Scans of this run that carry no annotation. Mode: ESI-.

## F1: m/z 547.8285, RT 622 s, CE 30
146.9633|1915; 444.8633|9999; 529.8257|3637

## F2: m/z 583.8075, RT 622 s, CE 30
547.8666|9999; 565.7772|5082

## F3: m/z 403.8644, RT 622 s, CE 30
59.0171|292; 61.9895|4912; 180.9933|511; 222.9345|3405; 223.1357|3408; 223.9356|2276; 225.0268|1141; 225.9561|1143; 233.9259|2907; 258.9272|612; 318.8921|9999; 385.9172|2241; 385.9351|5366

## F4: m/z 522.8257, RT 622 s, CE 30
61.9857|1631; 146.9649|2590; 146.9735|2590; 318.8805|5087; 468.8157|6166; 486.8111|9999; 486.8643|3142; 486.8950|9286; 504.8501|6401

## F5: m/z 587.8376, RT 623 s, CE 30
61.9883|498; 146.9619|2231; 466.8646|9569; 506.8211|475; 525.8456|1935; 551.8288|9999; 551.8522|1487; 551.8626|1937; 569.8464|8651; 569.8716|1739

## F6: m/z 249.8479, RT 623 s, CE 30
61.9887|9999; 235.1247|7542

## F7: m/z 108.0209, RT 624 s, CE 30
65.0131|2861; 66.0116|9999; 99.9242|4433

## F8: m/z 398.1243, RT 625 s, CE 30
43.0008|393; 59.0160|1551; 60.9931|625; 61.9900|9999; 116.9297|951; 119.9461|1861; 140.0219|379; 146.9655|776; 215.0570|235; 248.9770|1136; 265.1495|1042; 276.8799|532; 296.8554|1620; 296.8694|276; 314.8854|1420; 317.8865|392; 317.9044|285; 318.8891|2571; 321.8788|574; 336.3255|2127; 339.9026|885; 351.9038|600; 361.8366|1560; 361.8592|6049; 379.8333|2768; 379.8685|1559

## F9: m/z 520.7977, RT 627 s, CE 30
43.0028|407; 61.9881|1610; 115.0568|444; 116.9293|1119; 119.9516|2778; 121.9447|229; 146.9640|4707; 248.9737|1960; 248.9833|3144; 265.1429|1854; 318.8900|1479; 343.8975|1535; 399.8492|2278; 401.8195|2075; 417.8398|423; 418.8673|1272; 420.8341|2124; 440.8048|9999; 440.8356|870; 444.8286|1747; 444.8529|2512; 444.8651|873; 458.8192|1330; 458.8734|444; 466.8084|6039; 466.8418|5312; 484.8031|1881; 484.8254|5014; 484.8474|1994; 484.8762|1368; 502.7579|2322; 502.8102|8764; 502.8641|2090

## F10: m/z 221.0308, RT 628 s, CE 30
43.0008|2729; 44.9985|130; 57.9752|442; 59.0151|4069; 61.9881|5522; 65.9978|629; 71.0495|489; 73.0308|331; 76.9723|509; 77.0412|170; 79.9542|519; 85.0305|736; 89.0246|365; 98.9524|746; 115.0771|623; 119.0174|422; 134.0342|308; 135.9717|3047; 136.9364|3000; 148.0594|2119; 148.9684|945; 149.0587|1181; 150.0317|474; 150.0613|2252; 160.9744|2087; 176.9689|1030; 178.9842|9999; 194.0115|270; 202.9733|379; 205.1256|1940; 206.1289|4480

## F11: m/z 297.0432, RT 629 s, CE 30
59.0142|9999; 61.9874|2846; 76.9701|951; 79.9598|1293; 96.9532|712; 119.0167|789; 132.0500|2492; 149.0176|1765; 178.9805|967; 183.0121|1957; 212.0356|4210; 214.9231|4769; 260.9314|8172; 264.9801|4706; 278.9488|3623; 278.9567|2415

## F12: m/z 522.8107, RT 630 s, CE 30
61.9899|920; 108.9887|1061; 119.9486|891; 121.9494|1263; 146.9664|4775; 223.9690|1217; 224.2327|914; 225.7608|1527; 226.1612|3210; 227.1747|1226; 265.1489|994; 303.9268|709; 318.8887|3857; 336.8940|1120; 361.8981|2320; 375.8416|1183; 376.8372|1628; 383.8907|1195; 385.9391|1199; 398.8045|1625; 402.0464|1223; 403.8845|817; 419.8491|9999; 424.8325|3352; 442.7839|1284; 442.8172|1284; 446.8260|860; 446.8776|1182; 468.8684|4624; 478.8206|2225; 486.8344|7011; 486.8669|2636; 486.8861|3086; 504.7813|1827; 504.8214|2741; 504.8672|1371

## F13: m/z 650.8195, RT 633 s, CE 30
61.9936|1682; 462.8477|4594; 469.8707|6171; 529.8209|3278; 529.8403|3278; 547.8253|6664; 547.8491|9999; 632.8457|5375

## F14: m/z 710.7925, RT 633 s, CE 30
146.9727|5385; 522.8092|5414; 607.7666|7299; 674.8196|9999; 674.8464|3076; 692.7904|6235

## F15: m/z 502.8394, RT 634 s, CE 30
42.0025|355; 61.9879|1337; 116.9265|1019; 119.9452|206; 121.9433|1742; 146.9639|4135; 204.9293|589; 258.9183|1103; 265.1560|670; 318.8869|1285; 352.8373|515; 378.8487|267; 378.8788|801; 383.8773|806; 396.8651|1092; 399.8382|823; 400.8349|1991; 404.8697|552; 421.8604|845; 422.8337|1692; 422.8579|3982; 423.8746|282; 424.8459|283; 424.8734|1413; 440.8004|792; 448.8533|1452; 466.8029|1741; 466.8252|4926; 466.8596|9999; 466.8925|1185; 466.9259|407; 484.7884|2566; 484.8151|2944

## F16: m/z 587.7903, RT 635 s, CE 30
61.9895|233; 116.9303|233; 119.9472|314; 146.9650|1609; 422.8640|1310; 440.8782|301; 456.8174|460; 456.8309|307; 465.8748|774; 466.8657|9999; 468.8372|1088; 484.8107|316; 507.8224|667; 533.8793|332; 551.7975|1559; 551.8171|1180; 551.8381|2990; 551.8789|316; 569.8376|4152; 570.0429|171

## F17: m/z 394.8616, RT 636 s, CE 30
59.0141|9999; 116.9287|9652; 236.8692|5722; 274.8681|3698; 274.8840|9867; 276.8889|3713; 298.8962|2571; 340.8732|2746; 376.8370|7221

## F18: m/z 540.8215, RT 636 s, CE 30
504.7779|6664; 504.7968|9999

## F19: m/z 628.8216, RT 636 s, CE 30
146.9654|2942; 440.8711|5097; 525.8234|6493; 525.8492|6957; 592.8708|3940; 610.7300|3999; 610.8047|9999

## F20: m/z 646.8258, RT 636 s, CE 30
146.9688|2973; 396.8582|3257; 497.7825|1216; 525.8427|9999; 543.8555|3813; 610.7856|5390

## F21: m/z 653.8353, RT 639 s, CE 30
146.9663|3989; 421.8578|1655; 437.8312|1124; 447.8734|3908; 449.8740|1709; 465.8655|9999; 483.8938|2363; 550.7978|1733; 550.8393|8354; 568.8629|1282; 617.7733|1335; 617.7963|4589; 617.8831|5341; 617.9259|1586; 635.7926|8803; 635.9479|1355

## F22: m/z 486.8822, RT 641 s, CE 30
59.0136|2734; 61.9881|2052; 116.9288|1666; 146.9638|9999; 194.9062|253; 231.9407|1380; 265.1422|2287; 294.9151|934; 307.8960|636; 316.8902|2219; 316.9055|968; 320.8755|3571; 354.8575|1025; 365.8624|1040; 383.8851|4262; 383.9105|1066; 387.8925|714; 388.8965|1431; 406.8403|1828; 406.8573|731; 424.8234|2522; 424.8461|373; 424.8689|1401; 450.8271|1058; 450.8626|385; 468.8009|1570; 468.8386|1080; 468.8648|4170; 468.8855|4711

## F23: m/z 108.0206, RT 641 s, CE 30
66.0094|9999

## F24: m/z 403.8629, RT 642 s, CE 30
42.9993|319; 59.0136|1122; 61.9898|4409; 96.9610|2397; 116.9269|1579; 146.9664|1771; 162.0158|1240; 233.9218|2234; 265.1516|2379; 282.9545|3276; 318.8856|9999; 323.9135|2629; 385.8556|1913; 385.9332|5737; 385.9474|4782

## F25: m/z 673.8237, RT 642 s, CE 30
61.9878|1048; 146.9667|2248; 467.8669|1543; 467.8823|1235; 485.8852|1258; 489.8589|1263; 508.8344|1716; 552.8232|1341; 552.8381|895; 554.9286|897; 570.7587|3181; 570.8245|4375; 570.8486|9999; 588.8494|1847; 592.8061|926; 592.8522|1389; 619.7173|947; 637.8388|4804; 637.9292|1442; 655.7955|1461; 655.8107|487; 655.8422|487

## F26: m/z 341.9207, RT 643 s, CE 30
41.9989|442; 42.0052|442; 59.0154|704; 60.9928|266; 61.9880|9999; 63.9922|682; 142.9240|204; 184.0495|1157; 198.9490|1202; 222.9792|509; 238.9526|1054; 249.9853|1853; 280.8587|857; 280.9045|572; 323.9122|3069

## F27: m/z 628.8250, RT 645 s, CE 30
61.9860|1150; 121.9427|537; 146.9633|5126; 231.9397|1483; 440.8659|1214; 465.8719|2627; 497.7798|2171; 504.7654|1094; 507.8282|1097; 507.8491|3564; 509.8098|1099; 509.8541|1099; 509.8867|2198; 525.7834|1675; 525.8171|2861; 525.8367|4187; 525.8562|5371; 527.8544|1677; 543.8459|1703; 592.7928|9999; 592.8573|5331; 592.8971|4741

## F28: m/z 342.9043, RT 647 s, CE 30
44.9980|3342; 60.9933|2917; 61.9913|6596; 116.9302|4040; 257.9210|9999; 262.9917|2019; 324.8673|4489

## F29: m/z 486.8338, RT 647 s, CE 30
59.0160|1168; 61.9884|1175; 116.9272|329; 146.9669|7138; 316.8852|2954; 365.8754|1745; 468.8689|9999

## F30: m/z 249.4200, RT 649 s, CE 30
248.9780|9999

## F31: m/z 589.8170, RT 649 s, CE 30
146.9665|6865; 394.2382|4499; 468.8682|7358; 486.8946|9999

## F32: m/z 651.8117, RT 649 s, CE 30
146.9716|3501; 447.8749|764; 548.8237|2539; 615.8687|1792; 633.7929|9999

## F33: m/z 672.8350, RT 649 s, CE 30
146.9639|9999; 569.8425|9843

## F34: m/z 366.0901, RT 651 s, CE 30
59.0111|240; 61.9892|4174; 96.9614|1478; 116.9247|674; 121.9447|861; 124.0449|695; 126.0550|3108; 138.0572|252; 153.0217|386; 195.9002|1091; 220.9297|1159; 223.1085|466; 224.0937|701; 265.1460|9999; 266.1498|1018; 280.9082|2352

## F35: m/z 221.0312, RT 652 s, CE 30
41.0026|238; 42.0002|842; 43.0000|1872; 59.0144|4084; 61.9891|5444; 66.0103|1131; 76.9710|815; 77.0408|1549; 81.0362|334; 85.0301|1434; 95.0249|724; 108.0243|531; 111.0240|782; 119.0128|405; 119.0266|810; 122.0687|1000; 131.0328|638; 135.0308|431; 135.9696|5927; 136.0178|2383; 136.9134|217; 136.9323|1086; 136.9418|299; 148.0517|2401; 148.0595|1017; 148.9704|680; 149.0571|3713; 149.0730|623; 150.0628|3610; 154.9520|1156; 156.9568|233; 159.8906|704; 160.9731|2091; 178.9817|9999; 202.9328|1323; 206.1239|9198

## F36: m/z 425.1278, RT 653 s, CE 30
59.0134|1754; 60.9938|1094; 61.9880|7377; 83.0522|230; 116.9286|681; 146.9661|286; 196.9004|354; 254.8997|1006; 265.1613|820; 274.8817|2063; 275.8806|1673; 292.8853|431; 344.9329|1170; 362.9138|1200; 365.0194|1203; 388.8919|9999; 388.9538|994; 406.8820|508

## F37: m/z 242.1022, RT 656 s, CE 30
42.0032|1953; 42.9989|1078; 58.0310|835; 59.0137|3051; 61.9883|9979; 73.0308|2342; 83.0525|3496; 84.0508|2512; 114.9432|1763; 126.0547|9999; 127.0948|618; 137.0918|1283; 156.0634|685; 157.0247|1373; 198.1138|2314; 199.0537|2319; 199.0606|3867; 225.1540|2467

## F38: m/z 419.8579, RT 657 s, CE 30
61.9870|3198; 61.9910|5185; 116.9293|9999; 119.9463|2403; 121.9390|1701; 137.0235|437; 142.9256|3071; 146.9672|4587; 194.9048|1043; 240.0162|1158; 258.9203|4057; 265.1532|1825; 296.9060|1931; 316.8660|1330; 316.8785|914; 334.8600|1367; 357.8556|3886; 358.8359|973; 383.8162|2196; 383.8454|4851; 383.8781|2927

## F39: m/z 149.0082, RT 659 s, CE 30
59.0173|2824; 61.9889|9999; 63.9930|7187; 65.0183|1617; 65.9950|271; 74.9889|1990; 77.0369|2053; 78.9174|1448; 79.9573|598; 92.0263|3886; 120.9404|2527; 121.0289|2481

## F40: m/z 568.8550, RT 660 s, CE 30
146.9631|709; 380.8283|179; 403.8739|737; 405.8453|554; 447.8389|1747; 447.8885|388; 447.9019|583; 449.8620|584; 465.8731|9999; 487.8497|608; 550.8197|861

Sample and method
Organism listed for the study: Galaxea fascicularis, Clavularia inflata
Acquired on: ABI Sciex 6600 TripleTOF
Sample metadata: method: HILIC, negative mode; treatment: heat stress (33 °C); material: whole coral holobiont; time: 72 h; chromatography: HILIC; ACQUITY UPLC BEH Amide (100 x 2.1mm,1.7um)
Project: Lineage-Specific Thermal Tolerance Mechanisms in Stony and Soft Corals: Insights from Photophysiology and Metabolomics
